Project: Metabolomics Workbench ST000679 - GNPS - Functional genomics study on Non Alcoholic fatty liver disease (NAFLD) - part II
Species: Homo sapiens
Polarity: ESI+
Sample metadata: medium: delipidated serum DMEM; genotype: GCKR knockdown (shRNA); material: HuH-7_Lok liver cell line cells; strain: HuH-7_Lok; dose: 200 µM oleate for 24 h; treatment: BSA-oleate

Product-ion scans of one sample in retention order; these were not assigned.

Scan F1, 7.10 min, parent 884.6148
mz,intensity
184.0730,4
642.5511,2
701.5456,13
762.5974,1
801.6275,3
824.5021,1
825.5193,5
825.5526,9
826.6312,28
866.6507,2
884.6155,100

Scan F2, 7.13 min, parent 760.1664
mz,intensity
184.0733,100
185.0774,6
618.5567,7
619.5563,14

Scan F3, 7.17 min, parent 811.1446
mz,intensity
146.9802,8
184.0726,100
605.5525,13
606.5477,13
627.5351,33
628.5353,35
751.5246,37
752.5303,58
788.6180,38
789.6179,10
790.6166,8
791.6246,5

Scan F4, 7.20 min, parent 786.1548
mz,intensity
184.0726,100
185.0764,5

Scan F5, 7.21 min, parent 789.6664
mz,intensity
86.0977,4
124.9999,10
184.0724,100
184.8564,5
184.9608,6
185.0749,38
525.3743,6
787.1023,24

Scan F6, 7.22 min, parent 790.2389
mz,intensity
125.0000,6
184.0729,100
185.0759,34
186.0776,10
788.0988,4

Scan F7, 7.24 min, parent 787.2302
mz,intensity
184.0728,100
185.0757,15

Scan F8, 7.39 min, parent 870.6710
mz,intensity
184.0728,10
810.5262,8
812.6162,100
870.6655,22

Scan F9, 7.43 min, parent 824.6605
mz,intensity
146.9810,4
184.0729,10
619.5661,11
626.5882,7
629.5499,7
641.5481,42
644.6005,9
681.5821,7
682.5872,13
683.5872,100
765.5408,67
806.6503,19

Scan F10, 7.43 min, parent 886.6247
mz,intensity
184.0742,3
703.5615,9
799.6559,1
803.6283,2
827.5604,10
828.6456,24
886.6278,100

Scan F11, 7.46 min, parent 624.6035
mz,intensity
59.0627,7
325.2396,20
326.2773,10
327.2822,7
338.2768,6
339.2798,7
340.2967,7
341.2979,4
353.2684,100
381.2994,15
547.4749,36
589.5100,49
606.5867,5
607.5150,16
624.5992,42

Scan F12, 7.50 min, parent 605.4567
mz,intensity
159.0805,2
205.0382,2
213.1603,3
215.1412,7
223.0523,13
225.0641,2
241.0620,4
243.1717,3
271.2061,16
279.1146,44
289.2551,2
297.1291,7
299.2550,4
335.1779,34
339.2833,2
343.0857,6
353.1805,2
361.0984,3
363.2925,2
399.1453,2
437.1277,2
493.1914,5
549.2549,11
587.5010,9
605.4564,100

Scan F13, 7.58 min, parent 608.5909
mz,intensity
285.2414,5
309.2436,20
311.2604,6
313.2733,7
339.2888,100
341.3044,8
384.1399,5
440.2065,10
495.2666,9
496.2686,32
551.3252,5
552.3320,28
573.4847,50
591.4990,10

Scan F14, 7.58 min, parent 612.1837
mz,intensity
311.2578,20
312.2619,32
313.2672,20
314.2783,7
338.2740,5
339.2891,32
340.2939,52
341.2965,31
576.5073,30
577.5115,100
595.5211,11

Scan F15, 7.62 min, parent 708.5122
mz,intensity
363.2813,2
385.2738,3
439.2062,2
495.2658,14
551.3340,15
567.5633,6
607.3892,25
663.4568,52
708.5084,100

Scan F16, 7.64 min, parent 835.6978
mz,intensity
652.6000,55
776.5931,100

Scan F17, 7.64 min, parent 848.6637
mz,intensity
184.0735,15
707.5985,86
790.6310,100

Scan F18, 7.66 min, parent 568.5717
mz,intensity
238.2523,4
266.2831,4
284.2949,11
550.5562,80
568.5680,100

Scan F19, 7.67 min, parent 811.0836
mz,intensity
184.0727,100
185.0712,5
264.2650,5
381.3356,6
587.6014,8
626.5850,10
627.5462,11
627.5824,71
628.5270,8
628.6015,11
630.6065,8
630.6392,7
631.6267,8
648.6097,10
648.6297,17
649.6234,18
669.5589,6
669.5849,12
670.5605,5
670.5847,17
670.6038,7
750.5680,23
750.6118,8
751.5159,5
751.5791,95
752.5421,17
752.5867,31
811.0732,5

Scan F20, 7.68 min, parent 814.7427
mz,intensity
125.0003,8
184.0733,100
185.0757,41
796.6784,24
812.0903,11

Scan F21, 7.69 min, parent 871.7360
mz,intensity
184.0733,15
813.6848,100
871.7273,22

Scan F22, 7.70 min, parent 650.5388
mz,intensity
121.1006,5
135.1195,7
219.2098,5
263.2366,7
275.2357,5
276.2401,7
325.2733,21
326.2766,32
327.2804,22
328.2930,7
339.2902,37
340.2925,60
341.2965,39
349.2716,6
350.2784,11
351.2634,14
353.2697,100
363.2916,8
364.2929,6
365.2982,5
379.2830,63
381.3015,27
573.4872,41
614.5853,9
615.5267,63
632.5895,10
632.6175,7
633.5348,60

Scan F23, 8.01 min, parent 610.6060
mz,intensity
309.2435,4
311.2564,43
313.2732,25
337.2780,10
339.2909,68
341.3010,22
575.5037,100
577.5175,7
593.5224,13
610.6052,10

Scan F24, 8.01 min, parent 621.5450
mz,intensity
236.2370,28
237.2401,19
254.2480,5
265.2578,6
339.2901,64
585.5814,15
603.5837,100
621.5499,63

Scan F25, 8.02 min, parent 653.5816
mz,intensity
59.0619,10
237.2208,5
265.2487,4
339.2888,5
353.2689,58
354.2713,65
355.2869,6
356.2867,5
379.2911,4
381.2999,69
382.3019,100
575.5057,5
576.5051,77
603.5354,6
618.5497,12
635.6179,10
636.5446,10

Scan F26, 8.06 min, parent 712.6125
mz,intensity
293.2254,7
311.2351,13
339.2923,4
363.2917,13
365.3049,11
367.3216,100
385.2737,18
389.3087,13
391.3242,4
577.5237,10
677.5513,38
695.5618,51

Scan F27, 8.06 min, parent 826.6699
mz,intensity
184.0735,10
643.6213,2
685.6131,31
767.6108,5
808.6943,4
826.6656,100

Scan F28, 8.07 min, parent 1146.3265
mz,intensity
281.0536,4
297.0817,1
341.0062,1
341.0241,2
355.0685,12
371.1024,11
429.0870,9
445.1197,8
503.1093,3
519.1305,1
519.1508,1
577.1407,1
835.1498,1
835.6713,2
836.1206,1
836.1749,2
836.6853,1
873.2177,1
1111.2711,5
1111.3140,6
1146.3182,100

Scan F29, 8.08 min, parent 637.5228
mz,intensity
271.2441,4
289.2515,14
290.2578,12
313.2749,100
314.2770,94
337.2739,7
338.2726,4
339.2906,59
340.2950,17
363.2914,14
364.2946,18
365.3033,7
367.3127,5
367.3318,4
368.3296,6
602.5239,83
603.5350,91
619.6113,11
620.5349,31
621.5467,14

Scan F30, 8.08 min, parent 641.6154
mz,intensity
339.2905,9
340.2939,24
341.2966,28
342.2991,15
604.5378,7
605.5407,7
606.5452,100
624.5539,8

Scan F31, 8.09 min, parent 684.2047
mz,intensity
147.0659,1
207.0309,2
221.0847,5
267.0016,2
281.0526,3
295.1042,1
341.0168,17
355.0694,11
400.9840,2
429.0887,25
684.2014,100

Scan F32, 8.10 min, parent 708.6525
mz,intensity
87.0602,4
88.0770,16
88.1131,100
184.0717,8
322.2071,8
339.2910,5
409.3256,4
495.2663,16
551.3286,15
607.3628,15
607.4019,18
648.4709,11
648.5005,14
663.4383,11
663.4615,22
673.5734,24
691.5052,10
691.5996,23

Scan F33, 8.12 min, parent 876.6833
mz,intensity
184.0732,9
577.5157,12
603.5334,6
605.5450,1
735.6267,6
789.6113,1
817.6080,1
818.6622,13
876.6812,100

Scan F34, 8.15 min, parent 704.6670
mz,intensity
59.0629,8
184.0724,4
262.2549,1
306.2328,1
339.2866,1
365.2983,1
380.2793,1
381.2929,1
407.3148,1
450.3901,1
628.5862,2
628.6111,3
629.5443,3
644.5026,1
669.5554,1
687.5581,2
687.5949,2
704.6637,100

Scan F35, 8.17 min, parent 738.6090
mz,intensity
213.1657,1
271.2380,1
293.2236,1
295.2423,2
311.2408,2
313.2542,3
339.2842,2
341.2831,1
369.3467,1
387.2868,4
389.2977,3
391.3191,15
393.3388,7
415.3217,2
421.3304,8
439.3369,3
465.3483,2
603.5319,26
656.5439,1
669.5255,1
670.5270,3
703.5712,19
721.5765,19
721.6137,3
738.6075,100

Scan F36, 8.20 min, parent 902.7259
mz,intensity
184.0726,8
603.5317,58
815.6985,9
844.6788,100
902.7231,40

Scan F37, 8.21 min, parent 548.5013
mz,intensity
107.0496,15
149.0590,39
163.1084,6
167.0688,18
419.3525,73
475.4160,100
531.4803,17
548.5087,78

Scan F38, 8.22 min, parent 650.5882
mz,intensity
257.2240,8
271.2414,7
275.2359,17
289.2515,12
327.2880,65
341.3038,100
349.2721,19
363.2882,10
615.5349,66
632.5652,6
632.6224,8
633.5475,30

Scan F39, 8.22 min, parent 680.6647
mz,intensity
439.2028,4
495.2657,19
551.3275,22
607.3914,32
663.4546,100
680.6649,6

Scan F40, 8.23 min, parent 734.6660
mz,intensity
88.0756,6
88.1130,38
184.0733,100
336.1979,8
593.5961,12
617.5982,10
628.6007,9
629.6102,15
646.6072,5
647.6055,6
647.6237,4
674.4840,10
734.6592,31

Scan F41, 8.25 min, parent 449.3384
mz,intensity
59.0625,58
428.8478,3
449.3391,100

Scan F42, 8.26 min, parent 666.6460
mz,intensity
313.2729,7
314.2762,11
315.2811,5
339.2892,7
340.2931,11
341.2965,8
366.3081,6
367.3088,7
392.3231,7
393.3276,6
631.5565,100
648.6246,7
649.5681,21

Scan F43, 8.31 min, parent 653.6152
mz,intensity
339.2895,16
340.2937,17
353.3056,14
354.3091,17
618.5539,100
636.5656,8

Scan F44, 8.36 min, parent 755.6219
mz,intensity
295.1929,4
323.2274,8
357.2505,4
409.3218,4
572.4642,4
635.4715,8
635.4918,15
670.5535,22
695.5104,100
696.5004,6

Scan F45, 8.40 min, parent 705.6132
mz,intensity
59.0626,100
184.0743,11
205.1962,8
206.1992,6
265.2466,4
271.2424,14
272.2453,8
289.2556,10
290.2549,12
339.2925,5
381.2983,89
382.3014,94
405.2999,11
406.3050,15
628.5391,24
670.5543,5
688.5626,18
688.5897,5

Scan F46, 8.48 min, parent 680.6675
mz,intensity
265.2517,5
381.2995,100
409.3313,5
495.2653,4
551.3266,5
575.4986,4
603.5341,40
607.3883,8
645.5670,4
663.4528,25
663.5639,5

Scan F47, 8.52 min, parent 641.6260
mz,intensity
339.2893,9
340.2930,10
341.3056,10
342.3087,12
606.5533,100
624.5648,5

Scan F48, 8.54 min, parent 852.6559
mz,intensity
292.3017,4
306.3135,4
425.3989,10
493.3827,5
575.4984,6
647.6153,4
647.6417,8
654.6450,5
654.6713,4
669.6186,8
672.6703,21
690.6595,5
711.6251,100
793.6077,79
834.7148,50

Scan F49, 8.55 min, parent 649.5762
mz,intensity
262.2535,16
263.2559,13
264.2683,9
265.2717,7
339.2878,4
367.3201,5
613.6098,12
631.6186,100

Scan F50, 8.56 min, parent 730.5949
mz,intensity
184.0728,2
231.2124,1
289.2531,1
315.2693,2
339.2940,3
367.3356,4
381.2997,14
385.3445,23
407.3150,3
407.3341,1
409.3258,3
431.3134,3
433.3348,1
443.3575,1
653.5463,3
670.6022,2
672.5591,4
695.5869,3
713.5536,1
713.5873,5
713.6258,2
730.6005,100

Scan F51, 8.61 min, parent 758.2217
mz,intensity
147.0673,1
184.0737,6
207.0328,1
221.0874,3
267.0009,1
281.0520,14
299.0569,1
324.9841,1
326.9690,1
341.0206,6
355.0683,6
415.0358,4
429.0921,7
489.0559,1
503.1084,12
741.1906,1
758.2214,100
